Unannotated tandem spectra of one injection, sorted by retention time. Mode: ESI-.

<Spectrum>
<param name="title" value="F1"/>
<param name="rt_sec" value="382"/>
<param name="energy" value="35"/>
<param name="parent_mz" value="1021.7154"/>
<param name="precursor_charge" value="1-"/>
<mass_to_charge>119.8966 120.0271 132.1013 139.0234 143.0995 153.0911 154.0488 171.1012 208.0360 277.2157 281.2469 293.2109 295.2269 295.7045</mass_to_charge>
<y>9.5 9.1 8.5 10.3 9.5 15.9 10.0 20.6 10.0 16.5 100.0 24.2 29.3 11.6</y>
</Spectrum>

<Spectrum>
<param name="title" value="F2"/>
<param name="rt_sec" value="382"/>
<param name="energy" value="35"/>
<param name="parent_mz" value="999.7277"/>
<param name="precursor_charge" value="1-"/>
<mass_to_charge>117.0004 144.8856 170.0685 171.1015 244.1808 255.2314 255.8909 293.2095 295.2261 297.2421 311.2215 495.2649 618.3217 909.1708</mass_to_charge>
<y>9.2 10.1 13.4 14.8 13.9 100.0 12.1 13.7 27.2 16.5 14.8 15.3 17.1 16.7</y>
</Spectrum>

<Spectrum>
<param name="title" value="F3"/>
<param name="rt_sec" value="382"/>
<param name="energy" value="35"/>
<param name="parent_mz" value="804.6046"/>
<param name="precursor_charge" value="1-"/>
<mass_to_charge>167.1067 185.1172 210.9320 255.2315 256.2350 279.2313 281.2474 378.2437 456.7363 537.4394 542.3755 565.3751 750.1991 804.6040</mass_to_charge>
<y>10.5 8.3 4.5 14.9 8.2 7.7 11.6 4.1 4.4 4.0 8.4 4.2 4.3 100.0</y>
</Spectrum>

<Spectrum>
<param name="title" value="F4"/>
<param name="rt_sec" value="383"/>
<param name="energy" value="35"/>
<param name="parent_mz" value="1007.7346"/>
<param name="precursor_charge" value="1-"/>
<mass_to_charge>135.9128 147.1583 151.0088 281.2470 293.2106 492.8180 521.6798 988.6277</mass_to_charge>
<y>14.1 14.8 12.1 100.0 32.3 17.1 16.8 20.5</y>
</Spectrum>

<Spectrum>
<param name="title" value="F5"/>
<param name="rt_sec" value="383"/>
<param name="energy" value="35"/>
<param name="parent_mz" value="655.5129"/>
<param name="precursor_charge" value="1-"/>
<mass_to_charge>111.8579 155.0790 217.9624 296.8090 313.3542 335.9572 439.0597 554.5623 570.3386</mass_to_charge>
<y>98.9 93.7 87.0 89.7 95.2 100.0 92.4 99.7 97.4</y>
</Spectrum>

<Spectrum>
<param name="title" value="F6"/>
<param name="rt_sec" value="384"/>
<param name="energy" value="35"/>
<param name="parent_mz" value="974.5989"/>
<mass_to_charge>101.9050 103.8503 112.9848 293.9834 465.4577 860.6080</mass_to_charge>
<y>16.5 17.2 45.3 31.0 30.0 100.0</y>
</Spectrum>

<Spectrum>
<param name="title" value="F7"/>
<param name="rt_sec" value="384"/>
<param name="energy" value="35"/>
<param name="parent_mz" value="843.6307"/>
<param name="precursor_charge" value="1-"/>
<mass_to_charge>129.9763 141.9455 158.9678 182.0955 232.1356 241.0667 255.2308 281.2472 400.7929 429.7661 537.7902 539.4949 684.9045 747.9943</mass_to_charge>
<y>36.8 37.1 36.4 37.2 38.7 40.6 49.1 100.0 46.8 50.6 49.0 60.8 51.5 45.3</y>
</Spectrum>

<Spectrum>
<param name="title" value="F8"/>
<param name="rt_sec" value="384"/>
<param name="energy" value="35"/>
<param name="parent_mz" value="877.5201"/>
<mass_to_charge>136.0819 146.9603 174.9550 199.1092 229.2494 270.7898 281.2470 347.7673 660.5427 699.5576 727.1854 741.6050 831.6493 870.9705</mass_to_charge>
<y>6.0 43.7 100.0 7.3 7.0 7.4 10.3 8.5 9.3 38.8 9.7 21.5 20.8 9.0</y>
</Spectrum>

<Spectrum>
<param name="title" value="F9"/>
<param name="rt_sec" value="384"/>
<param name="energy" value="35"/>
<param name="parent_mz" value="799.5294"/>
<mass_to_charge>96.9594 96.9689 112.9848 145.0405 277.2415 307.2439 410.0204 448.4958 462.4652 687.5431 694.0998 707.4352 799.5296</mass_to_charge>
<y>100.0 15.9 9.2 8.4 10.8 11.3 16.6 11.9 12.9 18.9 11.9 11.8 52.7</y>
</Spectrum>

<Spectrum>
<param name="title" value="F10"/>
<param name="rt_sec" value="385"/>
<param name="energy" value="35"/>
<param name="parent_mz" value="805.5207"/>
<mass_to_charge>102.9561 125.0963 169.1225 171.1014 187.0964 253.2159 281.2469 297.2422 525.3778 541.3729 569.4030 627.5187 687.5439 759.6151</mass_to_charge>
<y>10.1 21.6 34.2 12.3 10.0 23.8 44.2 11.9 16.9 27.3 18.4 100.0 11.5 47.0</y>
</Spectrum>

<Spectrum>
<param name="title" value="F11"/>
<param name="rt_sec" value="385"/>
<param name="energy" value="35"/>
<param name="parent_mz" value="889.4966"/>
<mass_to_charge>135.9069 186.9278 261.8411 281.2473 373.9607 411.2179 499.3506 528.4706 666.5748 687.5450 821.5037 843.6298</mass_to_charge>
<y>53.2 69.1 59.0 85.5 62.3 72.3 65.7 68.1 73.3 89.5 93.9 100.0</y>
</Spectrum>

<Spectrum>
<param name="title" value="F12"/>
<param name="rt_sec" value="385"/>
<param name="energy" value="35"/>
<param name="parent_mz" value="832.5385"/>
<mass_to_charge>93.0135 114.8498 127.9892 129.9748 168.8100 239.7838 255.9169 269.1031 584.7654 654.3478 688.5461 781.4434 786.4424</mass_to_charge>
<y>11.0 15.8 17.8 25.3 18.6 19.4 22.7 22.4 24.6 41.8 46.8 24.1 100.0</y>
</Spectrum>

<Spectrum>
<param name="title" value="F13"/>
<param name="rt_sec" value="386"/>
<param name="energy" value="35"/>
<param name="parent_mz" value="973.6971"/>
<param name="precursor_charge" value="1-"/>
<mass_to_charge>154.9702 163.1343 230.2501 279.2310 281.2471 383.1740 399.2523 427.9484 464.9109 545.1146 843.6320 973.6903</mass_to_charge>
<y>37.4 32.7 41.1 61.4 67.2 49.4 42.8 38.7 49.3 53.4 100.0 63.2</y>
</Spectrum>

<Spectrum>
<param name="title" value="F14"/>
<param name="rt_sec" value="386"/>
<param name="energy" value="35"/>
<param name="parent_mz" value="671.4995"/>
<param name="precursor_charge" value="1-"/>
<mass_to_charge>87.9698 320.8601 402.2722 439.8117 598.0145 642.1782 645.0900</mass_to_charge>
<y>87.8 100.0 97.0 92.4 89.3 98.3 91.4</y>
</Spectrum>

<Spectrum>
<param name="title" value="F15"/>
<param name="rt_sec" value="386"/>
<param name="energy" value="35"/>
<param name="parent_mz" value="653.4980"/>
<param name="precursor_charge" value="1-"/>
<mass_to_charge>115.4292 116.6630 121.7648 173.4049 216.4530 549.5640 564.3441</mass_to_charge>
<y>8.2 9.0 9.2 100.0 8.3 8.5 8.9</y>
</Spectrum>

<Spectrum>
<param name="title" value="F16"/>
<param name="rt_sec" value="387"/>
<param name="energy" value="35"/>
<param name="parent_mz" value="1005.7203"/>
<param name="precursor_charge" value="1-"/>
<mass_to_charge>102.0194 107.0787 121.8619 141.9969 150.0172 159.8576 161.0129 180.9184 196.1294 271.9075 281.2469 293.2110 295.2260 471.4183</mass_to_charge>
<y>5.5 6.1 6.9 7.6 8.3 7.9 7.1 7.8 9.7 12.4 100.0 14.5 25.2 10.9</y>
</Spectrum>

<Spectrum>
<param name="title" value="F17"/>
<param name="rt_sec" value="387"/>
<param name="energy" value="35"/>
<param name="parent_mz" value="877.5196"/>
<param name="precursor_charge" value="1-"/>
<mass_to_charge>118.9655 146.9604 174.9552 179.0247 185.9748 281.2471 302.1589 325.1837 362.9669 570.2881 596.2189 699.5589 741.6071 831.6573</mass_to_charge>
<y>8.3 49.5 100.0 2.6 2.7 2.7 3.0 4.0 3.1 3.4 4.0 12.7 8.7 7.0</y>
</Spectrum>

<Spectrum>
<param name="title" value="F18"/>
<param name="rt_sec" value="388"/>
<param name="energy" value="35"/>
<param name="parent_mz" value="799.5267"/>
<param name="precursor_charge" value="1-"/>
<mass_to_charge>93.8586 95.9639 96.9594 96.9690 112.1257 178.2091 187.9170 196.8955 262.7873 310.7574 362.7557 616.4675 687.5389 799.5295</mass_to_charge>
<y>2.8 3.7 100.0 31.8 3.8 5.2 5.2 5.2 6.0 6.6 7.6 6.5 26.8 65.7</y>
</Spectrum>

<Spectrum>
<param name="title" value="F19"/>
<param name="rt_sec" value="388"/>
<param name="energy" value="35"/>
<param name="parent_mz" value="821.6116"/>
<mass_to_charge>100.8889 113.0235 168.7986 220.9284 226.1810 255.2315 281.2469 476.5270 647.9650 649.7039 687.5383 707.5442 821.6117</mass_to_charge>
<y>3.9 4.7 4.8 6.3 5.7 21.2 17.1 6.2 6.9 6.4 7.8 16.5 100.0</y>
</Spectrum>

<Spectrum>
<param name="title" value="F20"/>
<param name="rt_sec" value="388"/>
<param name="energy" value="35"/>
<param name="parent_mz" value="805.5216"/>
<mass_to_charge>102.9561 125.0965 169.1225 171.1016 187.0964 231.1228 253.2158 281.2475 283.2648 541.3740 569.4058 627.5197 687.5432 759.6166</mass_to_charge>
<y>22.8 10.0 26.3 6.4 7.2 5.5 13.3 30.7 5.3 13.3 12.9 100.0 18.4 57.2</y>
</Spectrum>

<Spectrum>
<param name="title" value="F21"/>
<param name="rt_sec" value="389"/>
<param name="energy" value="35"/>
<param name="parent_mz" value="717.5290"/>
<mass_to_charge>85.0139 99.0089 121.0597 155.9577 289.1134 470.8141 515.5059 560.5202 633.3402</mass_to_charge>
<y>16.1 100.0 12.6 13.3 16.7 13.3 14.2 12.8 14.8</y>
</Spectrum>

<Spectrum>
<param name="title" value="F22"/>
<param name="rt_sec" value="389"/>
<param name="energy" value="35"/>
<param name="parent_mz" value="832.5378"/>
<mass_to_charge>88.8616 94.0455 113.0780 129.9750 150.0282 271.8319 281.2457 536.0590 688.5435 786.4464 803.3331</mass_to_charge>
<y>16.3 17.4 21.6 61.4 26.9 35.5 39.5 37.2 100.0 61.5 40.7</y>
</Spectrum>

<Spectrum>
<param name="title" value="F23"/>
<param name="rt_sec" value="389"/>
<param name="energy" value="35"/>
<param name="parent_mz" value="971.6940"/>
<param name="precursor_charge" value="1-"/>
<mass_to_charge>98.0075 116.9589 125.0969 132.0523 181.1223 253.2162 255.2313 281.2470 303.1416 332.9124 395.2305 653.5281 843.6332 954.1126</mass_to_charge>
<y>25.6 21.6 24.6 22.7 31.2 37.1 47.7 100.0 42.8 32.6 36.5 43.9 66.4 44.2</y>
</Spectrum>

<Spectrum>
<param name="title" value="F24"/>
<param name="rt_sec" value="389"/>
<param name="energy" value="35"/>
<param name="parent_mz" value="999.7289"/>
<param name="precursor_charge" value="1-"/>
<mass_to_charge>158.0083 171.1021 200.9133 219.9563 225.1125 230.1843 255.2316 258.2448 268.2391 295.2259 297.2414 302.9830 431.1160 557.5001</mass_to_charge>
<y>7.9 15.7 8.6 11.0 10.4 10.3 100.0 11.8 8.9 34.7 22.7 11.3 11.4 12.4</y>
</Spectrum>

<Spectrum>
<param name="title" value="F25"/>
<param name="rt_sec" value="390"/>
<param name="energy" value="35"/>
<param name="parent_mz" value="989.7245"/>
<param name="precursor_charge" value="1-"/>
<mass_to_charge>125.0952 135.1457 151.8921 161.0415 243.8707 259.8571 281.2470 304.2829 364.1894 604.4345 658.2172 685.4155 703.2114 890.6420</mass_to_charge>
<y>17.6 16.5 20.7 19.5 28.9 23.8 100.0 23.2 22.9 25.4 30.7 28.1 27.2 25.2</y>
</Spectrum>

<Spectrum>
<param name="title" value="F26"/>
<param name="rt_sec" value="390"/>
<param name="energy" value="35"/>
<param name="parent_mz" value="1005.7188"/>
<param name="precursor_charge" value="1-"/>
<mass_to_charge>176.8872 253.9153 255.2313 255.7198 257.8737 281.2469 293.2109 295.2255 586.3861 604.7275 640.8138 645.3085 700.9648 763.7702</mass_to_charge>
<y>17.0 14.6 18.3 14.2 13.5 100.0 18.6 21.7 17.3 16.2 17.7 17.1 15.6 20.8</y>
</Spectrum>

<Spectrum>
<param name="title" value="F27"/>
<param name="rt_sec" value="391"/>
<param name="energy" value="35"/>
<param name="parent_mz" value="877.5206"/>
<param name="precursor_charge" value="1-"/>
<mass_to_charge>118.9653 129.1328 146.9603 174.9550 255.2309 277.9493 281.2476 521.6253 699.5589 741.6082 809.6111 831.6495</mass_to_charge>
<y>5.7 3.1 39.6 100.0 5.2 5.1 8.5 5.6 15.8 10.1 20.6 14.8</y>
</Spectrum>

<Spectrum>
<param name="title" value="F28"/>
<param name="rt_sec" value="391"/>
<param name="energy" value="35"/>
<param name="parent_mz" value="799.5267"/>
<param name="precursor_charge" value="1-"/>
<mass_to_charge>96.9594 96.9690 131.1254 136.9439 172.7937 188.8471 219.0528 232.0033 298.7503 491.9248 601.6998 705.1877 757.3108 799.5312</mass_to_charge>
<y>100.0 15.0 6.2 8.3 7.0 7.6 8.6 9.2 8.9 9.2 8.5 9.2 9.5 49.7</y>
</Spectrum>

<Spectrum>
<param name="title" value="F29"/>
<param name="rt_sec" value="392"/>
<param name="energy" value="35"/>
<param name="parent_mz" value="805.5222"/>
<mass_to_charge>102.9562 125.0965 169.1223 171.1017 187.0966 255.2316 279.2313 281.2469 543.3895 567.3842 609.5091 627.5187 687.5425 759.6147</mass_to_charge>
<y>9.0 10.5 17.2 5.2 6.1 11.3 7.7 14.5 8.9 7.6 6.0 100.0 7.5 35.6</y>
</Spectrum>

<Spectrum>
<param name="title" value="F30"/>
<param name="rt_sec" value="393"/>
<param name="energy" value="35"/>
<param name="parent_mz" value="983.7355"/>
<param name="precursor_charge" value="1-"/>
<mass_to_charge>103.9910 121.0930 126.0393 175.9772 181.9035 255.2316 266.3160 271.2269 281.2469 281.7841 295.2262 329.2317 572.1854 967.2055</mass_to_charge>
<y>7.5 7.9 10.3 11.2 9.9 100.0 11.0 11.3 12.8 11.8 45.6 31.5 10.7 13.3</y>
</Spectrum>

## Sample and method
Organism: Homo sapiens
MS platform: Obitrap ID-X Tribrid
Study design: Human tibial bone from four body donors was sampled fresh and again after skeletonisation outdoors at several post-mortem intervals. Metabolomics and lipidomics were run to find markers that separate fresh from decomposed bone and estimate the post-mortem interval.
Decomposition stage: Fresh
Material: tibial bone
Clinical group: deceased body donor
Method: HILIC, negative ESI, metabolomics
Time: 2-10 days (fresh, pre-placement)
Dataset: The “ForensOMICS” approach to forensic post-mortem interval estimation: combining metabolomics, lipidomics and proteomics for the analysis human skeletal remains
